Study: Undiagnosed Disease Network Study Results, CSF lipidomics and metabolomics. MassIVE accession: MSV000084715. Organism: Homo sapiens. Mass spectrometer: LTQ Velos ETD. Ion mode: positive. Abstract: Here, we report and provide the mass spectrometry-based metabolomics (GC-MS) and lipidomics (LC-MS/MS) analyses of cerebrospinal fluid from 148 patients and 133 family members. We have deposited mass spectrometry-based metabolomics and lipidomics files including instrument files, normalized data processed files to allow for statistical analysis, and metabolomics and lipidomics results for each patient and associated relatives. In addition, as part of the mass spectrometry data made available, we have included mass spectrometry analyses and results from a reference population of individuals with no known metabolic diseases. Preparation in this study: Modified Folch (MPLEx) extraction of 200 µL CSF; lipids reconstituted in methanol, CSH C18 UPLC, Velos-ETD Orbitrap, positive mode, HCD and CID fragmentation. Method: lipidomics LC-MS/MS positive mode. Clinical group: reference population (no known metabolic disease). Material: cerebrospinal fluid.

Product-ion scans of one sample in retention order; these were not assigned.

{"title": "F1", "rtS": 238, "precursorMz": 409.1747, "m_z": [331.1112,333.0909,353.1010,377.0655,391.2404], "ab": [60,3,2,100,5]}

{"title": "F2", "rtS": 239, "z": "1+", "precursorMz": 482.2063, "m_z": [422.1449,423.0878,425.2079,426.1794,434.3929,440.0570,464.2189,465.1647,465.7738,472.9666], "ab": [4,3,4,9,3,15,14,100,4,3]}

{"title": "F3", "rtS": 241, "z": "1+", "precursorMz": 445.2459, "m_z": [200.1066,253.3050,258.1029,360.2493,385.2071,387.2649,389.2889,427.3117,428.2792,428.9489], "ab": [6,4,5,3,5,4,9,55,100,12]}

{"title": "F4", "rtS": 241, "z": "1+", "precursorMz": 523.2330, "m_z": [114.8943,234.8137,291.0655,387.1911,428.8275,433.1540,465.1806], "ab": [26,24,27,57,27,100,63]}

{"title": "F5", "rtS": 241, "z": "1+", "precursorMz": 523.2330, "m_z": [433.2954,463.2791,465.2469,478.8133,491.1603,505.6094,506.3465], "ab": [2,12,100,2,3,7,10]}

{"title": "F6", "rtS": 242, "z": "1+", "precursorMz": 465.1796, "m_z": [331.1357,377.0839,387.1912,408.2466,409.1123,433.1430], "ab": [4,2,62,2,39,100]}

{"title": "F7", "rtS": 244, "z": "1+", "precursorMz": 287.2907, "m_z": [104.0607,128.0450,147.0687,159.1718,200.9854,202.0615,269.2009], "ab": [11,13,100,4,2,3,7]}

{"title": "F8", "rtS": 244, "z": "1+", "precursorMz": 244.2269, "m_z": [87.0285,100.0598,104.1435,174.1781,226.2188,227.2354], "ab": [21,100,4,2,78,28]}

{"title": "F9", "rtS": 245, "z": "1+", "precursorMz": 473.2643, "m_z": [360.2881,409.0835,413.0717,415.1408,425.3847,437.0980,455.3837,461.8062,467.3434,468.1060], "ab": [3,8,6,4,58,3,7,6,100,3]}

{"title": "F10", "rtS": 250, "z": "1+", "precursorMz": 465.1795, "m_z": [331.1177,377.0818,387.1510,408.3179,409.1069,433.0925,433.7725], "ab": [4,3,62,3,33,100,2]}

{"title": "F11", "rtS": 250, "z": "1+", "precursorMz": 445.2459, "m_z": [253.2061,349.2814,386.9729,399.4566,427.3086,428.2977,429.1276,436.9465,445.2495], "ab": [3,3,3,5,63,100,16,5,6]}

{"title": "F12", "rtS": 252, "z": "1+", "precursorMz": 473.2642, "m_z": [127.1697,360.1605,409.0768,410.0045,417.1607,425.4153,455.2485,456.2789,461.7478,467.4149], "ab": [3,6,9,4,5,53,9,5,8,100]}

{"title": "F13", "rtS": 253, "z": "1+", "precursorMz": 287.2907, "m_z": [104.1418,128.0586,147.0745,177.1255,201.0140,227.0674,241.2881,245.2307,259.2686,269.1526], "ab": [13,18,100,5,5,7,6,9,5,42]}

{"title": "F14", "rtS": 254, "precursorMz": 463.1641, "m_z": [275.0081,351.0395,407.1021,463.1645], "ab": [11,17,100,32]}

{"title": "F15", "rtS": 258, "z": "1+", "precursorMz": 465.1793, "m_z": [331.1541,377.0973,387.1786,409.1251,433.1295,433.7523], "ab": [4,2,63,52,100,2]}

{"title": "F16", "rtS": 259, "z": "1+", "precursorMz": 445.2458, "m_z": [122.9307,315.2873,351.4209,373.3306,387.1962,409.2710,413.5041,427.2612,428.3738,429.0331], "ab": [11,15,11,17,20,17,18,100,79,71]}

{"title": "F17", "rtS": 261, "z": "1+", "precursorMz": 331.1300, "m_z": [83.0949,101.0248,175.0242,181.0386,227.0263,231.0660,275.0659,301.1948,313.2188,331.1335], "ab": [9,4,68,7,10,44,100,2,6,18]}

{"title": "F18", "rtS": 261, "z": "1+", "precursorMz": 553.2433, "m_z": [465.2014,466.1967,493.0822,495.1617,521.3375,534.3299,535.2962,544.0898,544.8067], "ab": [11,14,7,100,3,2,5,2,5]}

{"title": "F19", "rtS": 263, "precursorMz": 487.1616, "m_z": [431.1571,439.9423,481.9942], "ab": [45,100,22]}

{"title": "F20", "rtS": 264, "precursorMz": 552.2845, "m_z": [409.0677,451.1230,465.1542,467.1117,492.1782,493.3476,496.3109,499.3902,534.3495,545.9819], "ab": [9,7,100,3,3,4,5,4,4,12]}

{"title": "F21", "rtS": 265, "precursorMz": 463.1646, "m_z": [275.0082,351.0398,407.1021,463.1646], "ab": [8,17,100,26]}

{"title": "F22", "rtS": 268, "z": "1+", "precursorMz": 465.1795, "m_z": [331.1716,377.1165,387.1719,408.1161,409.1104,433.1361,433.7701], "ab": [4,2,66,2,22,100,2]}

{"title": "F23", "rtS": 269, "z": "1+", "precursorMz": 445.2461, "m_z": [333.0785,387.2002,402.9734,404.1661,415.0533,426.1560,427.3840,428.4318,429.1960,439.1661], "ab": [38,58,37,46,24,33,78,61,100,72]}

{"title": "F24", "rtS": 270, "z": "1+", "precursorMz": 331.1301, "m_z": [83.0615,101.1406,174.9919,181.0209,227.0176,231.0465,274.9813,301.1629,313.2556,331.1263], "ab": [11,5,70,8,9,43,100,4,4,15]}

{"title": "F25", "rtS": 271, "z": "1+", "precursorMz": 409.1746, "m_z": [331.0965,349.2826,351.0169,352.1075,353.0201,377.0862,391.2444], "ab": [63,3,8,19,13,100,6]}

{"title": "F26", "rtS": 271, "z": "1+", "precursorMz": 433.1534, "m_z": [146.9707,321.0374,347.0833,377.0600,387.1849,388.1734,396.2612,397.2894,414.3297,415.2653], "ab": [3,26,6,100,4,8,10,5,8,4]}

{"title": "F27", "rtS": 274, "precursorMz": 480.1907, "m_z": [133.0858,179.0469,180.0509,275.0096,388.2002,407.1015,424.1338,434.1597,463.1644,480.1952], "ab": [3,13,2,3,2,16,3,6,100,7]}

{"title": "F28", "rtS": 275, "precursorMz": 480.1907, "m_z": [388.1774,408.7796,423.0811,424.0903,425.0691,433.1310,434.1505,462.1850,463.1341,471.9008], "ab": [2,3,5,5,26,2,3,4,100,30]}

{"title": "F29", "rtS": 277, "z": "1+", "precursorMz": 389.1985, "m_z": [175.0153,176.0186,232.0817,233.0834,276.0717,277.0729,331.1273,332.1340,333.1367,389.1989], "ab": [7,4,3,3,4,7,3,28,100,15]}

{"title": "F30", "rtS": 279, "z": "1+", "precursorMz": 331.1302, "m_z": [83.0574,101.0216,175.0145,181.0551,226.9971,231.0488,274.9935,301.0392,313.0617], "ab": [8,7,65,8,9,40,100,2,3]}

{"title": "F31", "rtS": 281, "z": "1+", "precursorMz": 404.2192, "m_z": [151.1363,191.1836,330.1769,345.0104,349.0827,368.2552,374.0790,385.0406,386.3790,387.3464], "ab": [27,35,25,20,100,23,23,25,56,69]}

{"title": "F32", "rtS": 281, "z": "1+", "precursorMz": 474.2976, "m_z": [171.8547,244.0734,300.1362,305.3137,325.2482,331.1290,356.1984,387.1932,409.1753,427.2762], "ab": [5,7,100,6,5,27,22,12,18,6]}

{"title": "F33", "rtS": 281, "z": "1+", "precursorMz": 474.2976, "m_z": [300.1156,356.1822,387.2138,414.2868,418.2118,455.2194,456.2461,457.2356,467.7226,468.3590], "ab": [40,100,89,15,24,23,27,19,28,16]}

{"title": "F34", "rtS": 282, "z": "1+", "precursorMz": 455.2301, "m_z": [350.6942,362.7172,387.1245,388.0096,394.8759,406.1506,423.2976,436.7536,437.3996,438.3395], "ab": [2,3,100,2,9,3,5,8,11,3]}

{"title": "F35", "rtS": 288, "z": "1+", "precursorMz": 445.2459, "m_z": [173.0159,303.2029,362.8090,385.0925,386.0810,389.2289,399.1417,427.2833,429.0397,436.5253], "ab": [33,23,30,31,28,74,37,100,51,58]}

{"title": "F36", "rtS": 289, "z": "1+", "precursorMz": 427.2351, "m_z": [185.0883,269.2052,287.2876,297.1568,315.2460,334.4034,367.1388,391.0885,409.3027,410.3053], "ab": [75,60,23,27,100,35,40,21,77,53]}

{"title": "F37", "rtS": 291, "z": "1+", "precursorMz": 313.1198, "m_z": [83.0816,175.0037,227.0955,231.1011,253.2774,257.0492,283.1186,295.1995], "ab": [59,24,7,3,2,100,2,4]}

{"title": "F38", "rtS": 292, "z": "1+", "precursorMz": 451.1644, "m_z": [331.0811,377.0270,387.1342,394.1899,395.0580,433.0852], "ab": [5,3,62,10,100,51]}

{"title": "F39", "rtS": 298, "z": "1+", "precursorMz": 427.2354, "m_z": [185.0387,269.2291,287.1651,315.3220,334.0282,334.7906,367.2606,371.2162,409.2943,410.3215], "ab": [47,50,26,100,28,21,20,18,94,67]}

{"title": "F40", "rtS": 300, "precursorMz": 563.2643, "m_z": [451.2205,478.1342,503.2103,504.4603,505.1692,506.4633,507.1656,531.2834,545.2438,546.1908], "ab": [24,11,17,17,10,11,100,8,43,59]}

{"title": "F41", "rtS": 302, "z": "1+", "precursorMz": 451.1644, "m_z": [331.1403,387.1684,394.3167,395.1001,433.1216], "ab": [5,60,12,100,51]}

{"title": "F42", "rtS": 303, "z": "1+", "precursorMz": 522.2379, "m_z": [303.2016,422.2761,449.0813,464.2126,466.1289,467.1111,469.4900,504.3503,505.2213,516.2460], "ab": [4,5,100,7,9,6,5,11,36,7]}

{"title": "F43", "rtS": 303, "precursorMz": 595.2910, "m_z": [213.0558,409.1058,425.1133,452.1684,481.1755,539.2282,595.2870], "ab": [3,5,12,4,100,23,3]}

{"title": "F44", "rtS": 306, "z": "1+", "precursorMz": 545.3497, "m_z": [96.0806,97.0833,113.9014,159.0161,309.7043,379.1109,425.1475,485.1152,489.1206,543.1637], "ab": [14,5,3,3,3,3,9,4,100,4]}

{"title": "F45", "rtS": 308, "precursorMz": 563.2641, "m_z": [460.2164,485.2126,504.2462,505.2796,507.1943,521.2141,524.9236,527.2167,544.5203,545.3805], "ab": [3,4,3,11,100,3,4,6,4,7]}

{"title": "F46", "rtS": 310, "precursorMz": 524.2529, "m_z": [451.0806,464.0974,468.3349,469.0891,506.5290,507.1983,516.1121], "ab": [22,3,9,100,6,16,2]}

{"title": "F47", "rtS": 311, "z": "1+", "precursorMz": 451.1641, "m_z": [331.0927,377.0727,387.1268,394.1936,395.0540,433.1035], "ab": [4,2,62,4,100,52]}

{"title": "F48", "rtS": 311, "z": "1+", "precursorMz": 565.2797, "m_z": [141.0968,298.9326,346.7182,383.4352,387.1959,395.1008,433.1565,451.1641,509.2189,535.6736], "ab": [5,5,5,5,12,16,6,100,26,5]}

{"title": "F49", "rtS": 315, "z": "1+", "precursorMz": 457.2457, "m_z": [98.0961,136.0429,156.1382,157.1417,189.0309,213.0078,372.1667,399.1779,401.0325,441.6980], "ab": [4,5,100,21,4,97,4,10,8,3]}

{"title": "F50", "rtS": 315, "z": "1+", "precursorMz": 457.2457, "m_z": [156.0807,157.1692,212.9634,397.1232,398.2906,399.1833,401.1573,413.2772,438.4997,439.2731], "ab": [100,11,27,25,12,20,32,22,13,38]}

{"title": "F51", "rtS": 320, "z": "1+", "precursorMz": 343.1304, "m_z": [83.0605,174.9540,243.1127,283.1872,287.0090,313.2055,324.3769,325.2501,326.2790], "ab": [6,4,3,10,100,3,3,10,2]}

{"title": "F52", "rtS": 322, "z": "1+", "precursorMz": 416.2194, "m_z": [119.1482,188.1435,205.0414,206.0739,356.4277,358.1791,371.2468,397.4856,398.4519,399.2088], "ab": [8,11,30,17,9,10,22,19,48,100]}

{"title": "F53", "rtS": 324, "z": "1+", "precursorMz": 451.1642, "m_z": [387.1758,395.0756,433.1693], "ab": [15,100,13]}

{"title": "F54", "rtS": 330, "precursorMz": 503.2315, "m_z": [217.0496,353.1862,446.2454,447.1642,503.2250], "ab": [13,9,3,100,17]}

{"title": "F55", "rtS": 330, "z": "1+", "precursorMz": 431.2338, "m_z": [263.0468,319.1092,375.1720], "ab": [12,64,100]}

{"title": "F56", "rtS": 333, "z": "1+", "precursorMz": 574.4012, "m_z": [471.0338,480.9633,488.1919,492.5373,514.2379,515.3619,516.2504,556.4164,557.2906,565.4537], "ab": [39,20,22,11,24,11,23,44,100,11]}

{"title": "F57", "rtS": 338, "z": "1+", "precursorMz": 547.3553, "m_z": [474.9916,487.2574,488.3582,489.2411,491.2870,511.2130,529.3484,530.3450,538.0627,538.9009], "ab": [13,55,20,7,4,4,65,100,81,14]}

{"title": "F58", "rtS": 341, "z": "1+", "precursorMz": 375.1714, "m_z": [263.0471,319.1097,375.1726], "ab": [48,100,63]}

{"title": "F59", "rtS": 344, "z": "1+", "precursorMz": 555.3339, "m_z": [457.3387,487.3100,493.8045,495.2570,497.2030,499.2177,512.2067,536.6817,537.4562,538.4068], "ab": [54,85,39,100,51,82,38,95,83,72]}

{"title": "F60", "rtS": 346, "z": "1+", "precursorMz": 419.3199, "m_z": [133.0841,134.0904,162.1107,163.1169,190.0835,191.0897,192.0957,209.1223,372.3094,373.3151], "ab": [4,4,23,46,6,90,100,65,5,8]}

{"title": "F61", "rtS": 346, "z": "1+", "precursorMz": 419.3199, "m_z": [162.1058,163.0996,191.1139,192.0756,208.1045,209.0676,372.2923,373.2675,400.3331,401.2894], "ab": [3,6,15,13,10,100,8,10,18,26]}

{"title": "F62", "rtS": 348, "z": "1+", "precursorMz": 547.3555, "m_z": [475.2206,487.2583,488.2794,529.2516,530.3421,538.2080,538.9370], "ab": [12,14,6,17,16,100,28]}

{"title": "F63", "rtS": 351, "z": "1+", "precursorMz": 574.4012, "m_z": [383.2365,478.2051,487.3779,488.4051,497.2822,520.6539,556.3710,557.4070,562.0627,566.0421], "ab": [20,37,19,34,21,20,100,75,17,16]}

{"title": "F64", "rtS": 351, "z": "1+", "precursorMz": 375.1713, "m_z": [263.0471,319.1097,375.1726], "ab": [48,100,62]}

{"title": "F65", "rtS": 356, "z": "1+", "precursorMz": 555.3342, "m_z": [424.2387,449.1340,465.3386,487.2456,495.2129,499.2067,523.3387,536.3108,537.3154,538.3664], "ab": [30,31,35,100,40,73,36,56,100,31]}

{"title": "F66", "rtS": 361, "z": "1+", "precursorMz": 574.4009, "m_z": [274.0046,481.1884,481.9716,487.1285,488.3704,516.3292,519.1534,556.4379,557.4809,565.2543], "ab": [8,100,31,12,17,10,8,23,17,12]}

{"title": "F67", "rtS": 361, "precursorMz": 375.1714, "m_z": [263.0473,319.1099,375.1727], "ab": [27,96,100]}

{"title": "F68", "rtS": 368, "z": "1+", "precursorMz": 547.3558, "m_z": [209.2255,479.1755,487.2971,488.3852,491.2023,529.3439,530.4633,531.2849,538.2202,541.1208], "ab": [6,12,100,40,9,45,69,5,14,7]}

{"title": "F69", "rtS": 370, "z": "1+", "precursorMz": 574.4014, "m_z": [472.2334,481.1919,482.0609,487.1866,488.4052,489.0265,501.9121,514.8113,533.1227,565.4301], "ab": [15,100,33,20,23,16,16,12,13,14]}

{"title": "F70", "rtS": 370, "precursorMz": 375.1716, "m_z": [263.0470,319.1096,375.1724], "ab": [26,100,99]}

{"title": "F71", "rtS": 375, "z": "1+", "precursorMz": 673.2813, "m_z": [198.9925,331.0866,387.1491,505.0952,561.1571,617.2205,673.2831], "ab": [7,16,20,22,100,71,14]}

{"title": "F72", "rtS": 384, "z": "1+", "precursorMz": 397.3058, "m_z": [271.2168,332.9617,337.2321,339.2010,351.3807,361.1383,379.1195,380.3481,388.8222,397.3052], "ab": [40,20,100,24,18,13,99,16,24,86]}

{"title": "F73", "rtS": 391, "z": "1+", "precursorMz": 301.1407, "m_z": [215.1568,240.1592,241.0834,243.2543,245.1116,255.1691,259.2031,273.3091,283.1701,301.1374], "ab": [12,14,9,9,11,12,9,16,100,83]}

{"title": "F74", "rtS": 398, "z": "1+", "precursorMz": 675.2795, "m_z": [200.9892,333.0833,389.1463,506.0984,507.0926,562.1600,563.1552,618.2236,619.2184,675.2812], "ab": [6,14,18,3,21,13,100,8,72,15]}

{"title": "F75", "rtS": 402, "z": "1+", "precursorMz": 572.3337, "m_z": [184.0394,553.4042,554.3174,555.4171,572.3368], "ab": [100,3,6,4,29]}

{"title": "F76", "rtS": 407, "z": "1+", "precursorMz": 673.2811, "m_z": [198.9922,331.0862,387.1487,505.0948,561.1566,617.2199,673.2823], "ab": [6,17,20,22,100,72,14]}

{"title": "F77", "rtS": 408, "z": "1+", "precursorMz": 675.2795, "m_z": [200.9892,333.0836,389.1465,506.0982,507.0926,562.1605,563.1557,618.2241,619.2190,675.2817], "ab": [6,15,18,4,22,14,100,9,69,14]}

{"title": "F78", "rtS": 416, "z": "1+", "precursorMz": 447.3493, "m_z": [129.0718,131.0340,148.0547,191.0749,192.0597,209.1116,210.0844,429.4269,430.5214,431.4796], "ab": [34,40,9,8,9,38,16,23,77,100]}

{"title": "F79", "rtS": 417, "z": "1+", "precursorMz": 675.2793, "m_z": [200.9891,333.0834,389.1465,507.0925,561.1589,562.1603,563.1555,618.2236,619.2188,675.2813], "ab": [6,14,18,23,4,16,100,10,70,14]}

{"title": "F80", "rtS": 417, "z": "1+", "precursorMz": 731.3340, "m_z": [109.9300,203.7581,331.0934,384.4424,387.1476,507.0598,561.1587,617.2210,673.2812,707.5845], "ab": [6,6,6,6,7,6,48,100,68,6]}

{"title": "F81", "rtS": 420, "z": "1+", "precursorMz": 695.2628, "m_z": [427.1156,489.0354,639.1793,640.1802], "ab": [4,15,100,22]}

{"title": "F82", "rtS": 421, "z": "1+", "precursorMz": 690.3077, "m_z": [305.2616,505.2307,506.3021,605.1498,613.4695,630.2283,631.3265,647.3264,672.5335,673.4431], "ab": [13,22,27,17,31,17,91,18,60,100]}

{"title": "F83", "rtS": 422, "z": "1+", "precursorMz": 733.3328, "m_z": [648.3643,671.4351,673.2228,674.2659,675.2676,677.2422,701.5156,714.4625,715.5355,716.5497], "ab": [9,8,19,26,51,12,17,12,100,51]}

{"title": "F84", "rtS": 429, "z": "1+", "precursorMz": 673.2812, "m_z": [198.9924,331.0864,333.1023,363.1723,387.1497,505.0948,561.1566,617.2197], "ab": [6,16,3,2,19,22,100,67]}

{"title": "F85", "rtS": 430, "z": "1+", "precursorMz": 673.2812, "m_z": [561.0944,617.1653,655.4181,656.4155,673.2858], "ab": [7,100,3,6,62]}

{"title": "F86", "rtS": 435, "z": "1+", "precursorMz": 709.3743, "m_z": [184.0734,185.0758,279.2435,281.0941,366.1805,597.1121,651.2922,653.1743,665.6514,666.3444], "ab": [100,14,10,11,20,17,12,19,11,13]}

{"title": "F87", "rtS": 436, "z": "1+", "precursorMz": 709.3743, "m_z": [624.1052,649.3740,651.2489,653.2811,665.7105,666.3608,673.3013,691.4828,692.4805,709.3759], "ab": [10,14,25,36,10,33,8,24,20,100]}

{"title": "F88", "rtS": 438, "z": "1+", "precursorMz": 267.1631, "m_z": [169.0743,176.0620,183.0743,197.1929,207.2011,211.1490,225.1822,231.1607,235.2723,249.2430], "ab": [30,39,38,50,15,88,44,18,14,100]}

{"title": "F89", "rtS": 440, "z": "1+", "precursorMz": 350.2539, "m_z": [115.0995,143.0973,144.1145,171.1181,218.1367,332.2539,333.2638], "ab": [3,6,7,100,92,4,3]}

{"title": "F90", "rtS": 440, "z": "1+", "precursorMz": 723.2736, "m_z": [189.0315,245.0943,311.0008,367.0632,381.0791,423.1263,437.1416,611.1503,667.2127,723.2763], "ab": [6,16,32,100,10,6,65,6,10,5]}

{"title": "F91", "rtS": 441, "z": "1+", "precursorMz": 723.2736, "m_z": [310.9985,367.0679,423.0902,437.1458,611.1539,667.2037,667.8272], "ab": [3,24,9,20,5,100,2]}

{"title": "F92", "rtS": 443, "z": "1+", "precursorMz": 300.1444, "m_z": [72.0891,90.1069,241.0989,245.0342,254.2037,258.2224,261.2644,268.2352,282.1674,283.2365], "ab": [17,10,7,7,100,8,6,14,51,34]}

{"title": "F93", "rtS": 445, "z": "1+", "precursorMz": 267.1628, "m_z": [169.1628,176.1494,183.1506,197.2125,207.2022,209.0534,211.2653,225.2055,235.1572,249.2688], "ab": [36,49,32,33,28,74,48,50,35,100]}

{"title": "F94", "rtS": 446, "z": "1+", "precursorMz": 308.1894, "m_z": [102.0879,129.0784,171.1268,176.1052,218.1001,267.1568,285.1324,289.2848,290.2292,291.3426], "ab": [3,13,21,29,22,100,14,3,24,3]}

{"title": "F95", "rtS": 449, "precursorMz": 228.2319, "m_z": [74.0898,88.1018,100.1278,102.1254,116.1087,158.0965,175.1193,193.2498,210.1402,211.2656], "ab": [9,100,9,73,37,10,35,76,19,85]}

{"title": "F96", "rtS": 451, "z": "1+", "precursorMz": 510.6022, "m_z": [133.0843,134.0905,162.1109,163.1171,164.1232,191.0899,192.0959,193.1019,210.1289,211.1334], "ab": [6,5,9,51,32,41,100,37,76,3]}

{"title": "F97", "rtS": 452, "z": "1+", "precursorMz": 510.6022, "m_z": [162.1208,163.1391,164.1349,191.1403,192.1014,193.0956,209.1962,210.1220,211.1218,490.7237], "ab": [4,14,3,17,37,15,6,100,7,4]}

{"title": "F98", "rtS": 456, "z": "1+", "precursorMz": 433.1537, "m_z": [215.0894,222.9777,244.9592,271.1368,279.0497,320.9862,326.6771,335.1181,377.0146,415.2546], "ab": [13,13,12,7,34,34,3,45,100,5]}

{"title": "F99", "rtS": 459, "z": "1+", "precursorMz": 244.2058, "m_z": [170.2019,171.0855,184.0147,185.1107,198.0601,200.9072,202.0696,203.1045,226.2769,227.2164], "ab": [17,16,11,25,28,11,14,13,100,70]}

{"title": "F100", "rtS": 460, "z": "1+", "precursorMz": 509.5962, "m_z": [133.0843,162.1109,163.1171,164.1233,190.0837,191.0899,192.0960,193.1021,209.1227,210.1290], "ab": [9,31,58,22,9,82,100,23,46,50]}
